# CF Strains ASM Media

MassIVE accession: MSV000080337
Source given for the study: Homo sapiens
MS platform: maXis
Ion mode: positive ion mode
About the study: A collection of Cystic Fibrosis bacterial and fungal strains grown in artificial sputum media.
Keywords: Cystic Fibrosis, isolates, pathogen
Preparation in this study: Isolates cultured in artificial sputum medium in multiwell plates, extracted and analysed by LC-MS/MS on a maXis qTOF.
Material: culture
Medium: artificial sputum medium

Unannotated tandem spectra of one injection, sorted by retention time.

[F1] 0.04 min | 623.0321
{"msms": [[217.2704,123],[311.9454,133],[391.9758,145],[393.9719,154],[455.9839,156],[475.9985,150],[477.9890,470],[540.0050,427],[558.0103,140],[623.0333,999]]}

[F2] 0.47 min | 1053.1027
{"msms": [[132.1014,104],[175.1159,67],[182.0771,74],[220.0366,162],[322.1165,87],[511.0916,74],[843.4951,84],[922.0048,999],[923.0133,273],[926.4560,74]]}

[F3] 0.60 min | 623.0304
{"msms": [[331.9520,562],[353.9566,520],[366.7737,320],[393.9712,333],[415.9699,462],[475.9882,354],[477.9879,524],[540.0093,999],[558.0162,354],[623.0309,965]]}

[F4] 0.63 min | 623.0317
{"msms": [[307.0460,225],[353.9540,249],[393.9726,344],[415.9669,249],[477.9877,376],[496.0204,270],[540.0046,763],[540.9969,212],[560.0263,201],[623.0345,999]]}

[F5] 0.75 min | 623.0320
{"msms": [[125.1064,238],[216.0925,246],[393.9678,289],[395.9757,232],[413.9718,300],[477.9910,999],[540.0067,897],[541.0168,374],[558.0063,280],[623.0300,872]]}

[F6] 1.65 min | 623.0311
{"msms": [[266.9431,208],[330.0140,214],[333.9531,254],[373.9584,385],[413.9749,264],[477.9885,825],[540.0062,946],[541.0027,248],[558.0184,695],[623.0316,999]]}

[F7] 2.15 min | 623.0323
{"msms": [[128.0002,159],[294.8904,155],[331.9555,171],[413.9806,184],[415.9856,243],[475.9943,177],[540.0085,999],[541.0120,171],[558.0174,184],[623.0316,822]]}

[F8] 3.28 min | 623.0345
{"msms": [[143.1235,261],[155.0796,261],[209.0554,272],[286.0987,257],[302.2405,329],[477.9906,905],[478.9914,348],[540.0081,647],[558.0032,409],[623.0325,999]]}

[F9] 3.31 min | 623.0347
{"msms": [[129.1040,678],[269.9319,487],[333.9434,317],[361.1487,304],[395.9670,304],[475.9876,528],[477.9876,597],[494.2616,353],[540.0046,917],[623.0393,999]]}

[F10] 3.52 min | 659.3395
{"msms": [[217.1334,309],[218.1353,127],[245.1149,999],[246.1146,206],[268.1661,277],[269.1623,149],[387.2491,158],[388.2376,140],[415.2375,168],[489.2327,307]]}

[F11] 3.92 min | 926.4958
{"msms": [[84.0831,149],[132.0665,145],[160.0782,145],[229.1305,180],[302.1439,149],[684.3904,189],[922.0052,999],[923.0084,434],[923.9992,258],[926.4969,180]]}

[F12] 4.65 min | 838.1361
{"msms": [[174.9977,142],[216.1000,137],[245.1154,999],[246.1142,202],[373.1726,152],[486.2681,160],[583.3198,302],[653.3722,206],[654.3641,254],[828.4219,269]]}

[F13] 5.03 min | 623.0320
{"msms": [[125.9938,333],[129.1090,244],[387.0324,247],[432.7322,247],[455.9906,261],[477.9904,261],[517.2630,240],[539.9995,402],[558.0160,525],[623.0350,999]]}

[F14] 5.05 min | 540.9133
{"msms": [[153.0014,453],[210.0669,392],[352.9488,699],[354.9434,999],[379.0307,677],[380.0377,269],[381.0319,494],[381.0801,285],[382.0312,301],[540.9145,426]]}

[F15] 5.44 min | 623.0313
{"msms": [[250.9796,268],[292.9209,346],[364.8126,299],[386.7395,280],[413.9797,288],[415.9673,327],[476.0008,408],[540.0057,999],[620.9265,276],[623.0267,587]]}

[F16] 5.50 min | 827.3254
{"msms": [[142.9500,104],[299.1658,113],[300.1534,175],[302.1230,113],[377.0433,104],[391.2241,108],[425.1564,999],[425.2018,137],[425.2349,117],[426.1607,184]]}

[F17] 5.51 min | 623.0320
{"msms": [[143.0927,322],[331.9586,537],[393.9723,425],[475.9982,528],[477.9829,970],[478.9934,334],[540.0071,644],[541.0176,355],[621.4117,392],[623.0296,999]]}

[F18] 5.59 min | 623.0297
{"msms": [[331.9552,153],[400.0293,113],[413.9756,178],[455.9854,133],[477.9899,153],[539.9394,122],[540.0041,152],[558.0203,235],[621.4232,999],[623.0316,425]]}

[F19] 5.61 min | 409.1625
{"msms": [[105.0715,42],[107.0470,36],[120.0799,45],[124.1213,40],[186.9219,38],[203.1813,44],[242.9296,44],[289.1052,121],[361.0175,42],[409.1618,999]]}

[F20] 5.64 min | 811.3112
{"msms": [[343.1749,32],[409.1623,158],[425.1363,999],[425.2015,37],[426.1397,327],[427.1333,185],[427.2203,31]]}

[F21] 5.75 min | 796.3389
{"msms": [[101.0619,113],[114.0943,97],[260.9426,91],[284.8962,126],[408.8116,162],[409.1631,999],[410.1634,495],[411.1665,152],[471.3004,93],[586.7175,96]]}

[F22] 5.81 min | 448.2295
{"msms": [[81.0363,188],[96.0870,116],[105.0691,192],[113.0648,121],[133.0071,131],[133.0662,999],[134.0715,380],[151.0740,118],[297.1297,202],[299.1660,133]]}

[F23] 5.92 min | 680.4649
{"msms": [[97.9922,699],[222.8849,669],[261.0262,599],[324.8861,610],[349.1887,679],[369.1685,550],[400.2401,619],[551.0027,619],[585.0577,589],[680.4675,999]]}

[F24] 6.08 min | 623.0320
{"msms": [[243.1469,225],[265.9406,341],[393.9634,324],[395.9809,366],[413.9743,243],[415.9717,313],[477.9943,373],[540.0070,999],[558.0159,412],[623.0303,834]]}

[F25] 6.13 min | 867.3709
{"msms": [[112.1030,38],[354.8950,39],[369.9327,46],[437.2023,86],[438.1947,54],[453.1667,999],[454.1697,333],[455.1729,116],[511.3127,35],[605.5475,55]]}

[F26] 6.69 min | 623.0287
{"msms": [[107.9703,360],[243.8350,264],[311.9645,320],[331.9665,284],[413.9757,439],[415.9664,327],[540.0084,331],[541.0084,431],[558.0245,292],[623.0319,999]]}

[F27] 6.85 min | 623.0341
{"msms": [[142.9477,369],[247.0773,396],[287.9523,369],[455.9821,625],[475.9833,503],[477.9881,839],[540.0114,999],[541.0045,486],[558.0138,412],[623.0361,385]]}

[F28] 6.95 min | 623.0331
{"msms": [[281.8748,361],[283.0179,408],[289.1769,392],[475.9908,445],[477.6701,350],[540.0121,852],[541.0230,377],[558.0131,403],[558.0477,695],[623.0396,999]]}

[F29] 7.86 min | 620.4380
{"msms": [[184.0752,577],[264.2671,539],[311.1700,336],[321.2377,648],[322.2513,596],[353.0140,393],[391.3581,317],[455.9952,374],[477.9872,521],[620.4421,999]]}

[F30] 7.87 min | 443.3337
{"msms": [[84.0448,121],[112.1136,117],[140.9017,127],[283.2577,148],[292.2986,125],[310.3115,129],[313.2035,131],[340.3302,123],[399.2404,111],[443.3341,999]]}

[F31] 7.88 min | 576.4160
{"msms": [[164.9281,205],[201.0704,185],[215.0551,209],[243.2924,172],[262.2256,172],[264.2639,165],[481.4704,175],[502.8216,192],[555.4727,172],[576.4178,999]]}

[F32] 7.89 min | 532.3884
{"msms": [[156.0795,235],[171.1040,222],[207.1105,243],[252.1682,235],[256.0880,252],[341.3033,273],[397.2869,248],[477.2619,239],[530.4026,277],[532.3857,999]]}

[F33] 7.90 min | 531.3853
{"msms": [[75.1010,112],[129.1047,109],[132.1055,99],[140.0325,91],[242.2890,107],[311.2579,109],[314.1473,85],[343.2968,85],[459.8962,85],[531.3882,999]]}

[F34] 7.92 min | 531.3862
{"msms": [[93.0695,104],[98.0828,78],[110.1126,68],[120.9704,81],[132.1009,65],[226.1226,72],[377.2252,77],[414.1468,64],[498.0415,69],[531.3844,999]]}

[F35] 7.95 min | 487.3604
{"msms": [[112.0336,94],[135.9484,66],[147.1153,95],[215.0609,97],[296.9730,69],[343.2228,92],[389.2256,91],[458.9414,69],[478.3263,67],[487.3593,999]]}

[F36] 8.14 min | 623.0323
{"msms": [[156.1814,325],[186.0807,349],[253.3155,301],[264.2671,475],[282.2756,373],[347.3120,301],[361.0596,335],[413.9715,451],[540.0054,393],[623.0358,999]]}

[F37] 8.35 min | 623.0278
{"msms": [[134.0639,673],[158.1202,662],[168.0652,718],[264.2724,999],[394.1160,797],[411.1951,820],[450.2155,685],[490.6961,786],[540.0140,718],[623.0339,999]]}

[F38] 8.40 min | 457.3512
{"msms": [[123.1159,109],[138.1172,164],[144.0797,125],[189.0371,133],[203.0796,135],[252.1841,109],[268.3123,111],[326.3159,148],[412.1913,119],[457.3495,999]]}

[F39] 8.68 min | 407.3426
{"msms": [[86.0928,145],[95.0873,148],[184.0755,903],[185.0913,180],[264.2707,356],[265.2928,139],[336.1854,128],[337.1519,124],[366.1732,250],[407.3411,999]]}

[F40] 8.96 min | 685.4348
{"msms": [[144.0716,147],[184.0718,138],[198.9675,142],[216.9832,157],[218.9789,152],[249.1688,157],[261.1643,147],[319.2231,142],[478.4044,210],[685.4356,999]]}

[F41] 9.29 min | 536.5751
{"msms": [[107.0903,58],[121.0774,69],[127.0506,62],[184.0804,64],[278.2222,76],[282.2801,157],[284.2953,120],[285.3044,93],[453.7818,59],[536.5775,999]]}

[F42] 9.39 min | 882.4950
{"msms": [[145.0826,195],[184.0727,480],[283.9956,208],[305.9783,999],[314.2314,241],[423.0203,202],[629.3477,189],[774.4338,195],[879.7628,199],[882.4929,574]]}

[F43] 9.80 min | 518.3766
{"msms": [[149.0189,133],[249.0653,111],[361.1935,999],[362.1917,291],[373.8850,118],[417.2564,357],[418.2606,164],[473.3167,118],[515.3510,242],[516.3623,195]]}

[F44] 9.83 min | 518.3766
{"msms": [[151.0716,555],[155.0160,488],[157.9501,481],[167.0564,466],[264.2694,577],[361.1943,999],[362.1990,718],[417.2583,599],[418.2669,896],[515.3558,859]]}

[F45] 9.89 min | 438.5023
{"msms": [[95.0899,126],[214.2540,141],[259.2755,151],[265.1401,133],[265.2729,143],[330.9857,131],[359.0374,110],[391.3146,114],[436.3746,110],[438.5007,999]]}

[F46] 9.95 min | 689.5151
{"msms": [[101.0600,146],[286.3108,117],[307.1645,111],[362.7838,115],[418.2465,148],[425.2557,136],[685.7392,113],[686.4260,374],[686.5590,146],[689.5169,999]]}

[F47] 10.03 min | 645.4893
{"msms": [[87.0462,179],[109.1052,187],[115.0762,155],[185.1380,157],[205.8050,171],[264.2662,817],[347.1818,163],[371.2362,160],[381.2002,157],[645.4881,999]]}

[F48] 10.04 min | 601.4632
{"msms": [[108.0881,91],[137.1329,60],[157.1840,54],[163.0723,65],[181.0871,63],[208.1816,75],[252.2816,58],[320.2004,95],[363.1584,62],[601.4648,999]]}

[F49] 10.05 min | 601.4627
{"msms": [[124.0870,127],[133.1056,130],[181.0282,124],[371.2298,95],[372.9169,100],[486.3894,106],[598.9041,120],[599.3690,97],[599.6289,95],[601.4655,999]]}

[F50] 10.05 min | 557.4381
{"msms": [[123.1135,77],[132.1007,73],[232.0916,69],[264.2720,95],[283.3081,73],[487.3939,79],[515.3272,98],[524.5627,73],[554.9101,72],[557.4371,999]]}

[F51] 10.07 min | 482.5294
{"msms": [[228.2300,111],[230.2481,173],[241.0495,68],[254.2818,182],[257.1036,93],[258.2812,103],[464.5143,76],[467.5320,77],[480.5111,87],[482.5289,999]]}

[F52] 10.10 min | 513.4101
{"msms": [[345.1565,74],[367.0667,61],[397.3775,77],[411.2547,58],[469.3128,67],[493.5564,67],[503.3694,61],[510.5555,199],[511.5667,86],[513.4116,999]]}

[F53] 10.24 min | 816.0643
{"msms": [[117.0912,157],[175.1366,150],[184.0735,999],[185.0787,111],[215.1455,152],[233.1778,120],[812.5449,115],[812.6029,112],[813.6434,160],[816.0626,225]]}

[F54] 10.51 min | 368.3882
{"msms": [[109.1034,138],[154.1615,164],[172.1688,157],[200.1971,232],[213.1234,143],[256.2664,202],[257.2627,157],[324.3282,331],[325.3929,176],[368.3873,999]]}

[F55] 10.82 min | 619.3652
{"msms": [[264.2671,899],[265.2694,366],[288.2982,330],[315.0280,403],[496.3562,340],[511.2672,340],[528.4393,324],[617.5246,392],[617.5903,471],[619.3698,999]]}

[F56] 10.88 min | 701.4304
{"msms": [[83.0890,56],[87.0470,92],[104.1100,49],[124.9962,53],[184.0748,535],[264.2702,81],[265.2700,104],[283.2780,50],[682.5605,62],[701.4304,999]]}

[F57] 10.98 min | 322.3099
{"msms": [[79.0587,67],[82.0666,101],[97.0573,68],[98.0651,83],[110.0605,208],[155.9280,82],[180.1389,67],[194.1519,68],[247.1210,73],[322.3115,999]]}

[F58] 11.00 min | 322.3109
{"msms": [[97.0548,79],[98.0623,124],[109.1033,86],[136.0923,83],[137.0261,124],[152.1094,83],[162.0486,82],[213.1559,85],[222.1918,83],[322.3107,999]]}

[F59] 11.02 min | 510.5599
{"msms": [[107.9664,148],[165.1734,159],[256.2660,275],[283.2632,221],[284.2997,312],[381.8065,152],[489.8087,164],[493.5492,178],[508.5522,999],[510.5595,887]]}

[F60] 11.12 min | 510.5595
{"msms": [[256.2621,176],[270.3150,294],[282.2714,173],[283.1677,233],[284.2963,251],[286.3068,244],[434.4045,191],[508.5491,886],[508.5771,979],[510.5598,999]]}

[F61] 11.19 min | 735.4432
{"msms": [[184.0747,999],[233.1750,142],[239.0074,147],[291.9276,157],[309.2787,177],[310.3108,155],[346.9555,155],[425.1524,162],[733.3651,180],[735.4496,500]]}

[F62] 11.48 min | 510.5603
{"msms": [[214.1405,157],[256.2738,151],[256.9696,148],[284.2927,224],[308.3253,157],[366.4044,151],[400.6893,146],[492.5517,301],[508.5785,607],[510.5595,999]]}

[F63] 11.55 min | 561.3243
{"msms": [[79.0975,165],[162.0509,171],[264.2706,275],[282.2810,194],[310.3149,192],[483.4085,138],[558.5655,140],[559.3754,999],[559.5207,934],[561.3245,792]]}

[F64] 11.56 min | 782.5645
{"msms": [[87.0476,266],[146.9817,324],[184.0734,999],[229.1364,355],[578.5255,224],[599.5018,264],[723.4957,275],[724.4990,191],[779.5148,236],[782.5592,525]]}

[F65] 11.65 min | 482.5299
{"msms": [[111.1161,108],[226.2212,113],[254.2806,256],[258.2824,170],[396.4396,113],[434.0362,110],[464.5090,253],[466.5255,108],[480.5188,219],[482.5299,999]]}

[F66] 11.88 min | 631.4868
{"msms": [[191.8973,127],[193.1163,144],[265.1454,127],[294.1827,114],[319.2214,279],[335.1815,129],[574.5009,115],[576.4968,210],[587.4488,129],[631.4850,999]]}

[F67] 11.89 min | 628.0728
{"msms": [[87.0484,722],[197.1146,705],[199.0730,616],[233.2245,518],[313.2651,999],[319.2169,616],[474.3455,562],[546.9618,526],[560.9881,535],[625.3098,865]]}

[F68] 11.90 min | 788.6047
{"msms": [[101.0714,67],[179.0696,100],[184.0735,999],[184.1075,75],[186.0768,171],[525.8495,79],[542.5079,70],[603.5170,74],[785.9733,88],[787.0047,79]]}

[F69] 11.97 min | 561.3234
{"msms": [[87.0524,172],[301.2076,174],[310.3074,150],[412.2667,200],[516.3239,160],[517.3232,169],[552.0660,150],[559.3801,999],[559.5117,233],[561.3254,761]]}

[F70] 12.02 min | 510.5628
{"msms": [[107.9663,168],[249.1690,162],[254.2854,144],[256.2615,162],[283.2636,195],[471.5341,149],[492.5406,146],[508.5442,197],[508.5836,999],[510.5654,640]]}

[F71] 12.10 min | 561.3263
{"msms": [[282.2855,150],[310.3127,129],[332.9817,114],[467.9494,133],[515.3179,170],[516.3371,152],[557.0058,145],[559.3817,999],[559.5128,918],[561.3278,916]]}

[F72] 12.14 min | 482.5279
{"msms": [[90.9849,129],[179.1046,125],[227.2599,114],[228.1979,114],[242.2880,119],[254.2836,418],[375.2073,123],[464.5228,150],[480.5421,179],[482.5286,999]]}

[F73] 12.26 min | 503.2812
{"msms": [[107.9703,139],[134.0727,150],[227.0856,139],[402.2463,141],[443.1395,135],[457.2809,395],[459.3112,144],[461.2388,132],[500.4995,135],[503.2810,999]]}

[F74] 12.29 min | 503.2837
{"msms": [[184.8895,114],[198.9957,140],[200.0936,107],[400.2325,118],[411.2967,160],[412.2881,149],[457.2766,276],[458.2790,252],[501.3326,156],[503.2843,999]]}

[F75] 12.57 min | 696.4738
{"msms": [[87.0469,121],[184.8918,134],[311.2907,119],[391.3810,136],[558.5305,126],[560.5001,999],[561.5016,469],[562.4973,352],[694.5581,169],[694.6219,380]]}

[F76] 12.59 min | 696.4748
{"msms": [[87.0506,100],[117.0970,112],[129.0524,95],[359.2029,85],[427.2210,105],[560.5021,999],[561.5031,492],[561.5721,125],[562.5035,186],[694.6287,120]]}

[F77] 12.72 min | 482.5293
{"msms": [[57.9691,119],[151.0200,88],[226.2498,121],[254.2848,370],[282.8463,92],[464.5186,186],[465.5200,144],[474.3471,111],[480.5483,390],[482.5285,999]]}

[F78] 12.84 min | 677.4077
{"msms": [[439.2045,225],[495.2655,708],[496.2718,333],[551.3287,999],[552.3299,380],[607.3890,740],[608.3955,258],[611.7706,112],[663.4520,623],[677.4089,299]]}

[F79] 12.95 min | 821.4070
{"msms": [[161.1031,139],[184.0729,202],[242.2883,124],[244.1669,145],[297.1848,118],[528.8274,136],[685.4362,999],[686.4337,455],[687.4387,300],[704.4362,120]]}

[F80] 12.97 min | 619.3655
{"msms": [[221.1108,98],[477.9890,98],[540.0641,95],[560.4966,106],[561.5152,93],[573.3640,150],[594.9122,114],[615.5682,106],[616.5806,185],[619.3698,999]]}

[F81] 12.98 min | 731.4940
{"msms": [[184.0759,72],[203.1277,37],[207.1132,31],[617.4998,42],[685.4390,74],[686.4371,999],[687.4424,942],[688.4438,205],[689.4398,52],[727.4666,43]]}

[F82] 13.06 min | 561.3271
{"msms": [[106.9690,137],[163.0038,129],[284.2904,160],[298.3586,114],[298.8773,116],[339.1034,114],[482.0420,120],[559.3798,653],[559.5174,139],[561.3303,999]]}

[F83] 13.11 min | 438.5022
{"msms": [[67.9302,107],[81.0701,156],[160.0426,123],[214.2524,115],[216.9154,100],[242.2781,105],[401.4053,142],[412.1859,133],[436.4800,98],[438.5041,999]]}

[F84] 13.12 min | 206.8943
{"msms": [[90.0130,78],[107.0612,264],[109.0407,124],[123.0780,119],[125.0952,124],[148.0858,80],[149.0987,115],[150.0671,999],[152.1381,97],[165.1065,109]]}

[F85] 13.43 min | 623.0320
{"msms": [[280.2316,414],[290.0223,436],[413.9763,750],[455.9885,475],[475.9857,513],[477.9854,679],[478.9869,646],[540.0082,922],[558.0170,420],[623.0362,999]]}

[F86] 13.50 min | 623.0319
{"msms": [[230.8908,399],[331.1917,252],[362.1777,256],[393.9717,894],[397.4686,245],[477.9914,287],[510.0319,252],[540.0077,694],[558.0104,284],[623.0323,999]]}

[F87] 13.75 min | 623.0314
{"msms": [[105.9883,219],[291.9459,194],[407.4138,184],[430.4275,194],[455.9915,346],[475.9950,262],[477.9827,297],[540.0024,999],[558.0171,324],[623.0285,794]]}
